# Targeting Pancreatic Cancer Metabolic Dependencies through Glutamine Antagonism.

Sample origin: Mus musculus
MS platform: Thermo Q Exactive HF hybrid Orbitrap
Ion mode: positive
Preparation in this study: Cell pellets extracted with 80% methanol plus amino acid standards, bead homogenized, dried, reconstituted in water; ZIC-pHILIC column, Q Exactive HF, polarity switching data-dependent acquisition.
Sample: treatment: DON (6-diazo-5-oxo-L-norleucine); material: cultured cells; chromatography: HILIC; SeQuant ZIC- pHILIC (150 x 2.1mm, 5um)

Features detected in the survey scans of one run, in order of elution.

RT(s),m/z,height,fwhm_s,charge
287,126.0661,6.9e4,18,-
287,282.2784,5.6e4,74,-
287,242.2837,4.8e4,97,-
287,256.2630,3.8e4,106,-
287,115.0254,3.6e4,32,-
288,834.5968,3.8e4,20,-
289,172.0967,4.0e4,40,-
289,331.0013,3.7e4,56,-
289,214.1796,3.4e4,70,-
291,130.0862,1.6e5,20,-
291,145.9853,1.5e5,144,-
291,78.0581,1.0e5,9,-
291,112.0217,5.5e4,34,-
292,78.0698,9.2e4,14,-
293,148.0425,1.8e5,28,-
293,148.0966,8.2e4,22,-
293,170.1173,7.6e4,45,-
293,133.0358,6.3e4,13,-
293,308.0429,5.4e4,155,-
295,213.0939,1.3e5,20,-
295,193.1080,3.9e4,18,-
295,140.0105,3.8e4,66,-
295,216.0619,3.5e4,90,-
295,150.0265,3.4e4,47,-
295,380.1727,3.4e4,124,-
296,130.0320,8.1e4,30,-
296,122.0079,6.2e4,8,-
296,725.5287,3.9e4,43,-
296,244.1328,3.6e4,47,-
297,78.0587,1.1e5,18,-
297,86.0453,7.6e4,27,-
297,182.0402,5.3e4,34,-
299,78.0813,9.2e4,21,-
299,246.1695,7.0e4,30,-
299,694.5637,4.3e4,48,-
300,749.6223,1.7e5,35,-
300,121.9616,1.1e5,23,-
300,419.3143,6.0e4,71,-
300,826.6653,5.5e4,36,-
300,214.1013,4.0e4,23,-
302,214.2523,1.4e5,73,-
302,78.0468,3.8e4,25,-
302,257.1643,3.7e4,130,-
303,326.2066,4.7e4,59,-
305,121.9844,1.3e5,6,-
305,78.0815,8.4e4,14,-
305,253.1906,4.1e4,32,-
307,121.9631,1.1e5,11,-
307,122.0080,8.5e4,6,-
307,87.0558,3.7e4,7,-
309,121.9851,1.4e5,6,-
309,78.0817,1.1e5,11,-
309,212.0399,8.5e4,28,-
309,203.1387,6.4e4,46,-
309,335.1297,3.5e4,38,-
310,78.0585,1.1e5,10,-
310,78.0698,9.6e4,21,-
310,789.6733,3.5e4,10,-
312,134.0599,2.1e5,18,-
312,213.0946,1.7e5,18,-
312,242.2221,1.1e5,70,-
312,78.0591,1.1e5,7,-
312,122.0071,1.0e5,10,-
312,78.0707,9.4e4,11,-
312,206.0245,8.8e4,89,-
312,357.3466,5.8e4,61,-
312,204.0870,4.6e4,42,-
313,139.0500,1.5e5,31,-
313,212.1497,1.1e5,6,-
313,272.0774,1.1e5,24,-
313,124.0758,5.7e4,23,-
313,202.1798,4.7e4,66,-
313,78.0930,4.3e4,19,-
313,243.1487,3.8e4,149,-
313,121.9401,3.6e4,21,-
314,121.0397,2.4e5,23,-
314,137.0456,6.4e4,24,-
314,315.2999,3.7e4,75,-
316,78.0595,1.0e5,11,-
316,78.0821,9.9e4,14,-
316,78.0710,9.4e4,11,-
316,187.1076,3.8e4,46,-
317,284.3304,1.7e5,123,1
317,121.9876,1.2e5,7,-
317,748.5796,5.2e4,29,-
317,78.0478,4.6e4,28,-
317,187.1268,4.1e4,54,-
319,275.0810,7.6e4,27,-
320,121.9634,9.9e4,16,-
323,121.9851,1.2e5,7,-
323,116.0707,1.0e5,26,-
323,122.0081,1.0e5,34,-
323,146.0268,6.9e4,33,-
323,109.1014,3.7e4,67,-
325,78.0600,8.8e4,6,-
325,487.9544,7.0e4,15,-
325,829.6850,3.5e4,56,-
326,229.1543,2.3e5,35,1
326,121.9869,1.5e5,6,-
326,121.9955,4.3e4,41,-
